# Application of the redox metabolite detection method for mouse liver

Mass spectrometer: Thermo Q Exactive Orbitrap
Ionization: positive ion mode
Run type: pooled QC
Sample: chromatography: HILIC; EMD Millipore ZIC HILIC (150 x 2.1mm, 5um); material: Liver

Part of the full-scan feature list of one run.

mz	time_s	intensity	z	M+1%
291.130	671	3.4e5	1	10
744.082	673	8.6e5	1	28
118.086	675	6.1e5	-	-
207.005	675	3.1e5	-	-
258.110	675	3.0e5	-	-
162.113	675	2.8e5	-	-
204.123	675	2.6e5	-	-
309.129	675	2.5e5	-	-
283.019	677	1.4e6	1	7
105.110	677	7.9e5	1	4
225.016	677	6.5e5	1	7
342.139	677	6.2e5	-	-
127.039	677	5.9e5	1	7
427.095	677	4.6e5	1	14
243.026	677	4.6e5	1	6
261.037	677	4.6e5	1	6
278.063	677	3.1e5	-	-
305.001	677	2.6e5	-	-
104.107	679	1.3e7	1	0
128.954	693	2.5e5	-	-
265.112	699	3.4e5	-	-
657.124	706	2.6e5	1	24
613.159	708	1.4e7	1	25
635.141	708	2.3e6	1	26
669.079	708	7.3e5	1	24
651.107	708	2.5e5	1	27
307.083	710	1.9e6	2	23
342.139	719	8.1e5	1	14
203.150	719	6.8e5	1	8
118.086	719	6.2e5	-	-
505.070	719	3.5e5	1	18
305.134	719	3.1e5	-	-
309.129	719	2.9e5	-	-
258.110	719	2.6e5	-	-
162.113	719	2.6e5	-	-
234.077	721	2.4e5	-	-
284.991	732	2.5e5	1	9
243.965	734	1.3e6	-	-
320.001	734	4.4e5	-	-
464.941	734	3.2e5	1	17
342.139	745	1.3e6	1	13
118.086	745	1.0e6	-	-
162.076	745	7.7e5	-	-
305.134	745	5.9e5	-	-
162.113	745	5.6e5	-	-
505.070	745	5.2e5	1	19
184.073	745	4.8e5	-	-
309.129	745	4.6e5	-	-
258.110	745	4.4e5	-	-
204.123	745	3.3e5	-	-
319.150	745	2.8e5	-	-
130.050	745	2.5e5	-	-
323.145	745	2.3e5	-	-
298.187	754	5.4e5	1	14
128.954	765	6.2e5	-	-
189.160	767	1.7e6	1	9
116.071	774	1.2e6	1	6
133.097	774	9.5e5	1	5
115.087	774	3.7e5	1	8
128.954	800	7.5e5	-	-
161.129	802	5.0e5	1	8
130.086	833	4.7e5	-	-
118.086	833	3.2e5	-	-
130.086	843	2.3e6	-	-
147.113	846	4.8e6	1	6
191.077	849	4.0e5	1	7
169.095	850	2.4e5	-	-
246.181	853	2.9e6	1	12
137.071	873	6.7e5	1	9
175.119	885	9.3e5	1	7
128.954	885	7.0e5	-	-
185.127	888	6.5e5	-	-
128.954	891	7.1e5	-	-
342.139	897	3.1e5	-	-
118.086	905	4.9e5	-	-
128.954	909	6.7e5	-	-
128.954	935	7.1e5	-	-
128.954	956	6.5e5	-	-
135.102	964	6.0e5	-	-
128.954	967	6.3e5	-	-
135.102	971	5.6e5	-	-
118.086	973	3.9e5	1	6
74.097	980	1.8e6	-	-
128.954	985	6.4e5	-	-
135.102	992	6.0e5	-	-
74.097	1007	2.0e6	-	-
128.954	1028	5.8e5	-	-
128.954	1036	5.7e5	-	-
420.332	1048	1.6e6	1	22
399.251	1048	1.3e6	-	-
332.331	1048	9.7e5	-	-
139.050	1048	7.2e5	-	-
121.040	1048	4.2e5	-	-
313.143	1048	3.5e5	1	17
239.149	1048	3.0e5	-	-
228.196	1048	3.0e5	-	-
448.363	1048	2.8e5	1	23
226.180	1048	2.5e5	-	-
139.123	1048	2.5e5	-	-
244.191	1048	2.3e5	-	-
